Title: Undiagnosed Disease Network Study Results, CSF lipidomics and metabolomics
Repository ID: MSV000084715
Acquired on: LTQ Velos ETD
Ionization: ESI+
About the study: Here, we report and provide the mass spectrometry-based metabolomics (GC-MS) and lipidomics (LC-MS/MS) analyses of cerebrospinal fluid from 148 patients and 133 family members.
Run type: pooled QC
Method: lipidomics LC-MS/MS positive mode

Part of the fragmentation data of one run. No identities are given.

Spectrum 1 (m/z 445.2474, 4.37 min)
- 108.999 (57)
- 138.971 (57)
- 181.011 (95)
- 199.205 (94)
- 206.998 (66)
- 209.099 (113)
- 223.257 (70)
- 241.107 (72)
- 254.256 (62)
- 255.212 (57)
- 256.108 (56)
- 271.030 (129)
- 299.292 (81)
- 303.360 (71)
- 307.065 (227)
- 313.179 (98)
- 325.185 (57)
- 327.268 (281)
- 333.045 (223)
- 337.329 (73)
- 341.251 (62)
- 365.173 (162)
- 371.180 (68)
- 385.110 (462)
- 387.332 (234)
- 395.442 (132)
- 399.223 (89)
- 410.259 (220)
- 413.180 (65)
- 415.132 (135)
- 427.361 (1000)
- 428.408 (840)
- 429.051 (528)
- 435.769 (79)
- 438.986 (416)
- 439.944 (104)

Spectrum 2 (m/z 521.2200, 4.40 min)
- 214.259 (96)
- 243.754 (90)
- 275.231 (190)
- 279.224 (88)
- 318.926 (188)
- 321.203 (146)
- 349.708 (208)
- 363.121 (207)
- 371.170 (103)
- 383.837 (89)
- 391.060 (191)
- 393.254 (149)
- 421.725 (118)
- 428.711 (893)
- 431.354 (130)
- 433.116 (396)
- 443.492 (161)
- 444.285 (285)
- 445.361 (106)
- 447.216 (286)
- 449.177 (154)
- 459.394 (289)
- 461.298 (328)
- 463.237 (697)
- 465.130 (201)
- 469.341 (454)
- 475.086 (92)
- 485.200 (136)
- 487.158 (97)
- 491.197 (149)
- 491.802 (166)
- 503.195 (948)
- 504.306 (1000)
- 505.565 (266)
- 512.761 (435)
- 515.735 (332)

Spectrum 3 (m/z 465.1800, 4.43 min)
- 331.163 (32)
- 377.086 (25)
- 387.206 (624)
- 408.216 (57)
- 409.164 (309)
- 433.190 (1000)

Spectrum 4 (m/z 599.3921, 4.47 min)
- 159.028 (35)
- 166.146 (46)
- 184.192 (567)
- 202.170 (26)
- 216.111 (459)
- 298.202 (1000)
- 302.225 (215)
- 385.264 (312)
- 416.235 (76)
- 459.319 (45)
- 467.376 (270)
- 499.331 (510)
- 500.342 (21)
- 537.056 (207)
- 593.721 (24)

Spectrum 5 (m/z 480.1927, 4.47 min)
- 107.036 (22)
- 127.171 (22)
- 179.047 (420)
- 180.050 (73)
- 222.813 (24)
- 266.862 (21)
- 275.010 (75)
- 337.161 (32)
- 351.039 (169)
- 385.228 (27)
- 390.457 (30)
- 407.103 (1000)
- 423.135 (72)
- 448.108 (24)
- 463.167 (914)
- 480.197 (38)

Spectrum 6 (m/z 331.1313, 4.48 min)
- 83.071 (56)
- 101.055 (22)
- 175.002 (345)
- 181.014 (33)
- 227.015 (43)
- 231.040 (199)
- 271.234 (11)
- 275.054 (470)
- 301.208 (11)
- 313.192 (34)
- 331.127 (1000)

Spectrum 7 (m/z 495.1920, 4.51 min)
- 369.198 (134)
- 439.146 (1000)
- 495.197 (500)

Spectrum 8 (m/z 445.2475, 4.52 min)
- 229.281 (79)
- 257.086 (286)
- 260.217 (177)
- 272.275 (111)
- 297.226 (297)
- 309.231 (79)
- 313.246 (206)
- 315.022 (237)
- 317.117 (86)
- 324.969 (226)
- 328.090 (113)
- 348.401 (217)
- 365.083 (241)
- 369.098 (61)
- 374.300 (128)
- 382.223 (94)
- 384.821 (241)
- 387.411 (286)
- 402.496 (162)
- 409.360 (128)
- 414.295 (109)
- 426.419 (218)
- 427.362 (1000)
- 428.323 (591)
- 429.039 (456)
- 439.750 (415)

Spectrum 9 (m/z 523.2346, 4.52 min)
- 144.171 (31)
- 249.168 (34)
- 330.069 (57)
- 337.069 (42)
- 351.113 (30)
- 357.210 (49)
- 365.248 (53)
- 371.330 (59)
- 385.147 (35)
- 393.365 (44)
- 397.282 (34)
- 407.335 (42)
- 409.172 (30)
- 419.355 (36)
- 423.377 (40)
- 425.204 (53)
- 432.755 (56)
- 435.222 (34)
- 441.182 (53)
- 447.385 (57)
- 461.481 (37)
- 463.292 (327)
- 465.295 (1000)
- 467.184 (112)
- 470.823 (60)
- 473.710 (54)
- 476.418 (63)
- 481.067 (141)
- 484.231 (79)
- 485.171 (67)
- 487.303 (67)
- 495.090 (48)
- 505.393 (197)
- 514.242 (296)
- 514.935 (201)
- 517.059 (174)

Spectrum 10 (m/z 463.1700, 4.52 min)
- 147.117 (20)
- 275.009 (166)
- 351.041 (233)
- 406.128 (28)
- 407.104 (1000)
- 463.166 (708)

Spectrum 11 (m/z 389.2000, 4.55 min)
- 175.016 (60)
- 176.019 (38)
- 177.021 (39)
- 231.079 (26)
- 232.084 (35)
- 233.084 (31)
- 276.071 (41)
- 277.074 (63)
- 331.132 (29)
- 332.135 (288)
- 333.137 (1000)
- 389.201 (165)

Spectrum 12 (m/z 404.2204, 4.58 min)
- 99.098 (44)
- 122.981 (21)
- 139.101 (34)
- 149.088 (23)
- 157.056 (30)
- 165.108 (24)
- 169.083 (35)
- 273.180 (37)
- 303.231 (21)
- 311.779 (1000)
- 314.943 (29)
- 327.269 (101)
- 329.203 (21)
- 330.154 (50)
- 341.294 (81)
- 346.120 (63)
- 348.354 (32)
- 349.110 (196)
- 358.348 (37)
- 359.363 (28)
- 362.960 (34)
- 368.325 (20)
- 369.301 (157)
- 372.313 (31)
- 385.284 (29)
- 386.331 (171)
- 387.227 (692)
- 395.861 (40)

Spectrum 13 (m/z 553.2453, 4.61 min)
- 415.388 (32)
- 493.338 (25)
- 495.190 (1000)
- 535.482 (51)
- 544.786 (135)
- 553.242 (165)

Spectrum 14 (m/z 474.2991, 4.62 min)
- 113.121 (38)
- 123.122 (56)
- 153.023 (38)
- 169.164 (92)
- 195.068 (42)
- 227.214 (57)
- 269.327 (48)
- 281.332 (39)
- 329.229 (57)
- 330.241 (57)
- 339.340 (44)
- 341.249 (41)
- 371.226 (45)
- 381.337 (40)
- 386.349 (40)
- 387.226 (1000)
- 397.324 (144)
- 399.216 (72)
- 410.367 (41)
- 411.368 (83)
- 412.042 (48)
- 413.324 (47)
- 414.338 (74)
- 415.392 (83)
- 426.123 (58)
- 428.422 (35)
- 439.138 (392)
- 442.390 (68)
- 455.368 (114)
- 456.464 (383)
- 457.277 (892)
- 465.110 (78)
- 465.877 (54)
- 467.880 (303)
- 468.694 (79)
- 474.298 (652)

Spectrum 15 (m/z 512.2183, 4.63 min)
- 322.935 (33)
- 327.296 (38)
- 340.046 (28)
- 341.274 (40)
- 352.819 (42)
- 354.108 (31)
- 357.440 (32)
- 371.298 (53)
- 379.231 (29)
- 382.099 (29)
- 392.033 (28)
- 415.873 (58)
- 435.114 (30)
- 437.401 (34)
- 438.188 (62)
- 444.707 (61)
- 450.017 (600)
- 450.903 (63)
- 452.195 (60)
- 453.133 (41)
- 454.294 (42)
- 456.163 (73)
- 462.235 (83)
- 464.047 (63)
- 465.506 (227)
- 471.068 (33)
- 476.214 (44)
- 477.285 (61)
- 480.234 (36)
- 494.205 (245)
- 495.340 (1000)
- 496.242 (30)
- 503.773 (229)
- 506.214 (423)
- 507.161 (27)
- 508.444 (54)

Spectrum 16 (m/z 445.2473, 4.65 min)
- 123.160 (197)
- 139.111 (126)
- 185.215 (268)
- 199.089 (430)
- 265.171 (321)
- 275.314 (213)
- 285.007 (154)
- 310.673 (185)
- 313.091 (184)
- 318.344 (234)
- 333.243 (79)
- 342.077 (77)
- 357.263 (237)
- 364.099 (376)
- 367.151 (160)
- 368.187 (740)
- 370.310 (238)
- 382.341 (186)
- 386.870 (376)
- 393.269 (82)
- 401.379 (151)
- 403.387 (342)
- 416.819 (1000)
- 425.143 (163)
- 426.228 (191)
- 427.370 (750)
- 428.193 (335)
- 429.117 (638)
- 436.681 (337)

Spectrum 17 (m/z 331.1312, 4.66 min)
- 83.048 (86)
- 101.038 (51)
- 175.016 (646)
- 180.969 (67)
- 227.028 (86)
- 231.098 (391)
- 271.199 (21)
- 275.083 (1000)
- 299.252 (31)
- 301.183 (28)
- 313.144 (110)

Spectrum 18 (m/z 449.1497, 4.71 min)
- 355.892 (180)
- 393.071 (1000)
- 393.680 (29)

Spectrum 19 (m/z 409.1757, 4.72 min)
- 123.121 (71)
- 195.052 (59)
- 207.217 (48)
- 209.101 (67)
- 251.087 (51)
- 263.242 (54)
- 279.208 (84)
- 295.229 (92)
- 309.134 (78)
- 321.294 (177)
- 331.359 (69)
- 333.369 (63)
- 335.233 (136)
- 349.305 (299)
- 351.186 (182)
- 363.222 (116)
- 365.247 (52)
- 367.368 (54)
- 373.225 (172)
- 377.243 (180)
- 390.442 (115)
- 391.266 (1000)
- 392.241 (86)

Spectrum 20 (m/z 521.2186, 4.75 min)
- 123.120 (52)
- 303.132 (224)
- 351.351 (79)
- 371.159 (193)
- 391.064 (60)
- 393.194 (61)
- 413.320 (71)
- 415.072 (66)
- 420.016 (53)
- 421.010 (98)
- 421.779 (263)
- 428.808 (1000)
- 444.311 (174)
- 447.169 (156)
- 448.338 (131)
- 461.343 (155)
- 462.533 (80)
- 463.295 (266)
- 464.162 (141)
- 465.260 (151)
- 469.074 (81)
- 473.555 (75)
- 475.470 (86)
- 477.318 (76)
- 479.260 (79)
- 485.366 (80)
- 486.429 (57)
- 489.357 (114)
- 491.013 (65)
- 494.957 (59)
- 503.133 (649)
- 504.337 (263)
- 512.356 (59)
- 512.979 (243)
- 515.493 (649)
- 516.434 (109)

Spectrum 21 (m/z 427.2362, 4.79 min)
- 123.090 (100)
- 181.150 (57)
- 183.175 (83)
- 185.155 (177)
- 195.166 (65)
- 203.178 (58)
- 211.113 (56)
- 235.146 (68)
- 237.070 (76)
- 255.190 (62)
- 267.141 (48)
- 269.213 (170)
- 271.775 (49)
- 283.236 (66)
- 287.185 (60)
- 295.243 (181)
- 297.234 (86)
- 311.166 (55)
- 313.193 (58)
- 315.245 (349)
- 325.285 (72)
- 333.892 (1000)
- 334.704 (461)
- 339.168 (128)
- 353.229 (62)
- 365.422 (93)
- 367.125 (245)
- 367.897 (47)
- 369.065 (95)
- 381.234 (172)
- 385.311 (106)
- 391.329 (106)
- 392.301 (87)
- 395.224 (91)
- 409.240 (769)
- 410.277 (578)

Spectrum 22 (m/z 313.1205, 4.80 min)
- 83.094 (602)
- 175.019 (287)
- 225.241 (22)
- 227.131 (81)
- 231.159 (29)
- 239.070 (32)
- 243.127 (23)
- 253.232 (32)
- 257.029 (1000)
- 267.272 (45)
- 271.234 (26)
- 283.123 (39)
- 295.206 (166)

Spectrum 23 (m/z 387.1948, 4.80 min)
- 175.016 (115)
- 229.099 (25)
- 231.079 (89)
- 275.069 (78)
- 331.132 (1000)
- 387.195 (132)

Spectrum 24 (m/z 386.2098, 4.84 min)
- 123.096 (22)
- 185.169 (25)
- 197.136 (25)
- 235.280 (24)
- 301.278 (22)
- 323.293 (21)
- 325.288 (54)
- 326.243 (49)
- 327.362 (30)
- 340.174 (33)
- 341.177 (28)
- 343.100 (21)
- 351.347 (98)
- 354.276 (59)
- 355.043 (24)
- 367.180 (39)
- 368.329 (248)
- 369.247 (1000)
- 377.817 (62)

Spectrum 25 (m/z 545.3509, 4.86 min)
- 325.343 (33)
- 371.213 (59)
- 381.445 (34)
- 385.162 (50)
- 387.071 (67)
- 411.725 (77)
- 415.278 (38)
- 423.435 (33)
- 437.258 (41)
- 445.004 (79)
- 452.259 (67)
- 466.191 (45)
- 468.286 (40)
- 469.409 (59)
- 472.675 (109)
- 474.771 (34)
- 478.346 (1000)
- 479.096 (62)
- 482.391 (142)
- 483.265 (37)
- 485.255 (200)
- 486.168 (46)
- 487.236 (175)
- 488.147 (978)
- 489.149 (66)
- 490.890 (35)
- 495.368 (436)
- 503.119 (107)
- 509.197 (33)
- 511.427 (35)
- 513.191 (35)
- 518.564 (42)
- 526.607 (43)
- 527.257 (190)
- 528.300 (114)
- 536.789 (64)

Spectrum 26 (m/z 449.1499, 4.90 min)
- 103.039 (24)
- 133.087 (38)
- 147.117 (49)
- 260.994 (376)
- 337.025 (529)
- 393.088 (1000)
- 449.151 (529)

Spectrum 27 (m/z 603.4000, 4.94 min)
- 465.287 (31)
- 501.487 (26)
- 510.007 (876)
- 510.805 (155)
- 536.785 (300)
- 537.428 (46)
- 544.460 (36)
- 545.330 (1000)
- 546.594 (44)
- 585.336 (209)
- 586.412 (133)
- 594.829 (216)
- 595.469 (30)

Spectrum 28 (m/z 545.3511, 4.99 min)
- 371.149 (20)
- 400.668 (20)
- 436.805 (28)
- 444.776 (75)
- 445.456 (34)
- 462.813 (25)
- 471.368 (25)
- 472.735 (57)
- 477.925 (141)
- 478.531 (726)
- 479.507 (29)
- 482.687 (86)
- 485.163 (112)
- 486.227 (23)
- 487.301 (52)
- 488.153 (1000)
- 488.967 (193)
- 495.417 (175)
- 501.335 (27)
- 503.209 (26)
- 510.101 (34)
- 513.458 (29)
- 527.210 (131)
- 528.281 (82)
- 536.742 (52)
- 539.360 (22)
- 540.582 (24)

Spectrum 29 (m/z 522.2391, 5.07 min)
- 392.294 (20)
- 422.144 (1000)
- 422.810 (179)
- 423.455 (34)
- 449.151 (462)
- 462.311 (23)
- 463.244 (31)
- 464.291 (30)
- 466.235 (60)
- 475.336 (21)
- 476.392 (39)
- 487.354 (26)
- 504.401 (146)
- 505.297 (190)

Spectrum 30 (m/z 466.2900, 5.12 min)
- 104.107 (519)
- 184.074 (1000)
- 258.111 (27)
- 283.228 (37)
- 448.284 (140)
- 466.294 (452)
